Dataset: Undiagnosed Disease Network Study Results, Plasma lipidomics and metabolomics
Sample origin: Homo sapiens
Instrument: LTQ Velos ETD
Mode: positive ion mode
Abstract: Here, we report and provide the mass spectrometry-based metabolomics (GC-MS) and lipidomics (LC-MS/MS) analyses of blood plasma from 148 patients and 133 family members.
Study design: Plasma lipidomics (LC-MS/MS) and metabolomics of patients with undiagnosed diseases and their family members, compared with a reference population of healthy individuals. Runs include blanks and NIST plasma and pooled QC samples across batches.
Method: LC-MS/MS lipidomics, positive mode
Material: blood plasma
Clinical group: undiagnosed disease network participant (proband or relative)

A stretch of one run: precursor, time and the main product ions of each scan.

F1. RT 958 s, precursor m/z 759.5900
main peaks, 15-100%:
281.0147, 503.2435, 504.1378, 619.1722, 629.3560, 699.6605, 700.6295, 701.5865, 729.7525, 741.6069

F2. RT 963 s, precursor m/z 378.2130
main peaks, 15-100%:
99.0849, 113.0660, 115.1328, 123.1021, 157.1124, 248.2405, 318.1879, 349.3238, 360.2118, 361.2553

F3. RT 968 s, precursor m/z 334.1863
main peaks, 15-100%:
101.1046, 115.1074, 167.0966, 169.0600, 171.0721, 215.1722, 257.2003, 299.2389, 316.1543, 317.2344

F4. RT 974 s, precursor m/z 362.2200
main peaks, 15-100%:
97.0906, 99.0879, 113.0280, 327.2420, 344.1516, 345.2380
other peaks, 0-15%:
101.0548, 123.1318, 157.1224, 302.2239

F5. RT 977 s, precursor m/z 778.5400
main peaks, 15-100%:
184.0151
other peaks, 0-15%:
207.9576, 571.6660, 690.5181, 691.4756, 718.4705, 743.5222, 760.6184, 761.7283, 778.5449

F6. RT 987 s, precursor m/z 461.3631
main peaks, 15-100%:
85.0956, 99.0851, 141.1163, 155.1567, 289.1054, 303.1634, 307.2511, 321.1890, 443.3911
other peaks, 0-15%:
444.3383

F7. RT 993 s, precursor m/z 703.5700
main peaks, 15-100%:
184.0278, 185.0258
other peaks, 0-15%:
186.0902, 684.6709, 685.5842

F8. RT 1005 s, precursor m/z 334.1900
main peaks, 15-100%:
97.0979, 99.1003, 101.1290, 113.1064, 157.1204, 169.0802, 171.1324, 215.1767, 316.3056, 317.1950

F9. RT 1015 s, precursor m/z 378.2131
main peaks, 15-100%:
98.9878, 101.1086, 111.1323, 113.0616, 115.1148, 123.1033, 157.1005, 248.1740, 360.2526, 361.2230

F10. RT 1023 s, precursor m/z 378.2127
main peaks, 15-100%:
97.1331, 99.1088, 101.1276, 111.0506, 115.1504, 141.1569, 157.1340, 248.2253, 360.1734, 361.1834

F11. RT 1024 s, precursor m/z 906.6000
main peaks, 15-100%:
627.5547, 628.5463, 906.5908
other peaks, 0-15%:
341.3550, 428.9752, 776.4907, 846.4701, 848.5541, 888.6156, 889.6208

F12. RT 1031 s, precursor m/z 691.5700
main peaks, 15-100%:
184.0736, 185.0772
other peaks, 0-15%:
124.9997, 186.0780

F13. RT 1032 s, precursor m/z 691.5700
main peaks, 15-100%:
184.0721, 185.0335
other peaks, 0-15%:
186.0333, 592.5597, 593.5750, 672.6301, 673.6359

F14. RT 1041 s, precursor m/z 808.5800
main peaks, 15-100%:
184.0558, 185.0045
other peaks, 0-15%:
186.0030

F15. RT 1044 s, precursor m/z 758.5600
main peaks, 15-100%:
184.0576, 185.0596
other peaks, 0-15%:
186.0549

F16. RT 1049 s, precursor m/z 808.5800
main peaks, 15-100%:
184.0494, 185.0414
other peaks, 0-15%:
186.1344

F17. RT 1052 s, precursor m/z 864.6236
main peaks, 15-100%:
478.4703, 524.4041, 608.3275, 779.6282, 804.6589, 805.5572, 806.7464, 846.6364, 847.7137, 864.6324

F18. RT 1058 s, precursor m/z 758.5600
main peaks, 15-100%:
184.0481, 185.0475
other peaks, 0-15%:
186.0762

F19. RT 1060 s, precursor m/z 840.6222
main peaks, 15-100%:
781.5870, 782.6424
other peaks, 0-15%:
502.4124, 655.6224, 657.5737, 780.6036, 804.9100

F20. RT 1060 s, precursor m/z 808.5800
main peaks, 15-100%:
184.0555, 185.0102, 748.5396
other peaks, 0-15%:
186.0455, 624.5711, 747.5736, 749.5318, 808.5698

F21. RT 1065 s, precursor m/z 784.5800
main peaks, 15-100%:
184.0290, 185.0347
other peaks, 0-15%:
186.0554

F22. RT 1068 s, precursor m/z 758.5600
main peaks, 15-100%:
184.0845, 185.0483
other peaks, 0-15%:
186.0508

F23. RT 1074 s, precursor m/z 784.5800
main peaks, 15-100%:
184.0583, 185.0098
other peaks, 0-15%:
186.0195

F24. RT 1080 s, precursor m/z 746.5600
main peaks, 15-100%:
184.0432, 185.0326
other peaks, 0-15%:
186.0235, 622.5384

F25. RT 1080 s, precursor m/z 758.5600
main peaks, 15-100%:
184.0517, 185.0479
other peaks, 0-15%:
186.0729

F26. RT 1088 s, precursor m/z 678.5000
main peaks, 15-100%:
184.0736, 537.4791
other peaks, 0-15%:
95.0853, 109.1012, 121.1018, 135.1168, 209.1908, 210.1947, 535.4724, 536.4754

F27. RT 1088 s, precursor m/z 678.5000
main peaks, 15-100%:
536.7234, 537.4836
other peaks, 0-15%:
535.5767, 538.1458

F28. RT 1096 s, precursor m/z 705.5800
main peaks, 15-100%:
184.0736, 185.0772
other peaks, 0-15%:
186.0780

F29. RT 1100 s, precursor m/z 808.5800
main peaks, 15-100%:
184.0812, 185.0637
other peaks, 0-15%:
186.1093

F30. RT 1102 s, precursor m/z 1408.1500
main peaks, 15-100%:
703.6606, 704.6184, 705.6124, 886.8541, 887.7340, 888.6814
other peaks, 0-15%:
686.6114, 717.6313, 718.6265, 886.1619

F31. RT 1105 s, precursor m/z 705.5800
main peaks, 15-100%:
184.0735, 185.0770
other peaks, 0-15%:
125.0000, 186.0777

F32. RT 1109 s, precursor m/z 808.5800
main peaks, 15-100%:
184.0362
other peaks, 0-15%:
185.0477, 186.0533

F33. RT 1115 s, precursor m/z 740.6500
main peaks, 15-100%:
184.0697, 185.0733, 722.7806
other peaks, 0-15%:
186.0581, 599.6832, 710.8652

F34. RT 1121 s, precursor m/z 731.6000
main peaks, 15-100%:
184.0735, 185.0772
other peaks, 0-15%:
186.0777

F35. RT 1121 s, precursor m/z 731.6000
main peaks, 15-100%:
184.0813, 185.0617, 713.7148
other peaks, 0-15%:
186.1099

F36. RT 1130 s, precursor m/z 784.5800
main peaks, 15-100%:
184.0679, 185.0505
other peaks, 0-15%:
186.0904

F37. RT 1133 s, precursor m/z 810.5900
main peaks, 15-100%:
184.0877, 185.0457
other peaks, 0-15%:
185.9989

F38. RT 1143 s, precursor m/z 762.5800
main peaks, 15-100%:
184.0735, 185.0771, 186.0778
other peaks, 0-15%:
124.9999, 187.0813

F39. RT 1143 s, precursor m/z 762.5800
main peaks, 15-100%:
184.0481, 185.0397, 186.0403
other peaks, 0-15%:
187.1006, 188.0726

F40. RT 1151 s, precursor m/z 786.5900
main peaks, 15-100%:
184.0420, 185.0572
other peaks, 0-15%:
186.0569

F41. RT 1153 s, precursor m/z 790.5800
main peaks, 15-100%:
184.0979, 649.6419
other peaks, 0-15%:
478.4531, 480.4970, 502.4580, 504.5107, 550.3869, 605.6395, 650.6709, 662.6597

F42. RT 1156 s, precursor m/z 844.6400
main peaks, 15-100%:
785.5897, 786.6498, 806.6208, 807.7118
other peaks, 0-15%:
184.1018, 661.5781, 784.5989, 804.0328, 826.9448, 830.6350

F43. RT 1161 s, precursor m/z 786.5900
main peaks, 15-100%:
184.0248, 185.0713
other peaks, 0-15%:
186.0474

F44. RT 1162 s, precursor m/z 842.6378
main peaks, 15-100%:
146.9820, 184.0736, 637.5214, 659.5023
other peaks, 0-15%:
513.2447, 668.4822, 783.4940

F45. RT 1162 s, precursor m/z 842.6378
main peaks, 15-100%:
783.5418, 784.6302
other peaks, 0-15%:
659.5462

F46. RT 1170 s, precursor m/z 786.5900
main peaks, 15-100%:
184.0818, 185.0406
other peaks, 0-15%:
186.0382

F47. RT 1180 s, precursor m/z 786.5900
main peaks, 15-100%:
184.0875, 185.0609
other peaks, 0-15%:
186.0632

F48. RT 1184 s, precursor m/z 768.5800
main peaks, 15-100%:
184.0670, 185.0468
other peaks, 0-15%:
186.0584, 526.4318, 527.3759, 528.3483, 709.4694

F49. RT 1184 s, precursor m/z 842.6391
main peaks, 15-100%:
184.0990, 782.5115, 783.5614, 784.6283
other peaks, 0-15%:
528.4153, 550.4122, 657.7639, 659.5473, 701.3802, 824.6812

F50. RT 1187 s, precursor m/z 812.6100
main peaks, 15-100%:
184.0485, 185.0377
other peaks, 0-15%:
186.0496

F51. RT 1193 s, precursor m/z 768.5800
main peaks, 15-100%:
184.0610, 185.0352
other peaks, 0-15%:
186.0586, 526.4655, 527.3352, 528.3232, 627.5684, 709.5052

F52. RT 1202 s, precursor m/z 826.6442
main peaks, 15-100%:
184.1213, 464.4843, 767.5125, 768.7125, 796.8779, 808.7412
other peaks, 0-15%:
643.7013, 764.7609, 776.5657, 783.6772

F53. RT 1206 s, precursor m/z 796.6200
main peaks, 15-100%:
184.0953, 185.0079, 736.6005
other peaks, 0-15%:
186.0732, 612.5975, 735.7633, 737.5628

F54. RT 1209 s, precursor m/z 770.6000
main peaks, 15-100%:
184.0868, 185.0888
other peaks, 0-15%:
186.0776

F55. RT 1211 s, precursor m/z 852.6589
main peaks, 15-100%:
490.3830, 735.6725, 793.5896, 794.7421, 834.8535
other peaks, 0-15%:
184.1572, 669.8433, 792.6693, 816.7032, 817.7651

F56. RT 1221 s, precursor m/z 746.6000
main peaks, 15-100%:
184.0769, 185.0316, 703.5309, 746.6016
other peaks, 0-15%:
186.0234, 386.2603, 605.5343, 623.5200

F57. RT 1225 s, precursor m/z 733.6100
main peaks, 15-100%:
184.0735, 185.0772
other peaks, 0-15%:
186.0779

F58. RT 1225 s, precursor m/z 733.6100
main peaks, 15-100%:
184.0796, 185.0886, 715.6130
other peaks, 0-15%:
186.0556

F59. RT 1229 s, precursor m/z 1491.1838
main peaks, 15-100%:
731.6263, 760.6484, 943.6841
other peaks, 0-15%:
745.6853, 774.6504, 914.7931

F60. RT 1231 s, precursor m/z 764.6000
main peaks, 15-100%:
184.0736, 185.0772, 186.0779
other peaks, 0-15%:
125.0000, 187.0814
